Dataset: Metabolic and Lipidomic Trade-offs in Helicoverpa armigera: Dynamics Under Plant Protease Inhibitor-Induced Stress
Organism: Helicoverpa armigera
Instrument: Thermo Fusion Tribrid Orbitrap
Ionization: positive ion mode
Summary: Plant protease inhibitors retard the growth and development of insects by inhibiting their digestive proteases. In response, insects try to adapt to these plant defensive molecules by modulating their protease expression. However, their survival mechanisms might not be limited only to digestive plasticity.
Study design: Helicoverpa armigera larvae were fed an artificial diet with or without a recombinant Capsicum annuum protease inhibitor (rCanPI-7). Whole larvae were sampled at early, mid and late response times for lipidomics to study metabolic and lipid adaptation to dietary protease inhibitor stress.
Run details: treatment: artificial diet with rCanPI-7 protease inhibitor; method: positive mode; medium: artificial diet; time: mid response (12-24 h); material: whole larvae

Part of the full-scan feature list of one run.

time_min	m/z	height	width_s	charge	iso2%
15.76	893.796	6.4e4	16	-	-
15.79	989.851	1.2e6	16	1	-
15.79	914.854	3.8e5	22	-	-
15.79	842.665	1.2e5	55	-	-
15.79	1096.960	9.1e4	9	1	-
15.79	512.416	8.4e4	125	-	-
15.79	1057.840	7.5e4	11	1	-
15.82	979.812	1.2e5	15	1	-
15.82	1031.823	1.1e5	15	-	-
15.82	1070.943	9.4e4	22	-	-
15.82	1103.031	7.4e4	11	-	-
15.85	953.796	1.7e5	20	-	-
15.85	950.895	1.2e5	9	-	-
15.85	967.812	6.8e4	9	-	-
15.88	951.837	1.0e6	13	1	-
15.88	977.852	9.7e5	13	1	-
15.88	925.821	5.9e5	13	1	21
15.88	895.853	4.4e5	13	1	-
15.88	694.651	1.9e5	9	1	-
15.88	1183.058	1.7e5	18	1	42
15.88	832.813	1.6e5	22	-	-
15.88	858.828	1.4e5	11	1	-
15.88	1188.014	8.4e4	11	1	-
15.88	1033.958	7.7e4	15	-	-
15.88	800.654	6.2e4	24	-	-
15.91	998.912	1.3e6	13	1	-
15.91	916.870	3.7e5	17	1	-
15.91	1157.042	2.2e5	15	1	38
15.91	384.347	2.1e5	142	1	-
15.91	1131.027	1.6e5	11	1	-
15.91	1003.869	1.4e5	11	1	-
15.91	976.910	1.2e5	13	-	-
15.91	397.383	8.4e4	7	-	-
15.91	1025.927	8.1e4	21	-	-
15.91	1161.999	7.3e4	15	1	-
15.94	890.855	2.8e5	17	1	19
15.94	1007.821	1.1e5	15	-	-
15.94	858.696	9.2e4	20	-	-
15.97	934.825	2.0e5	17	-	-
15.97	942.846	1.7e5	21	-	-
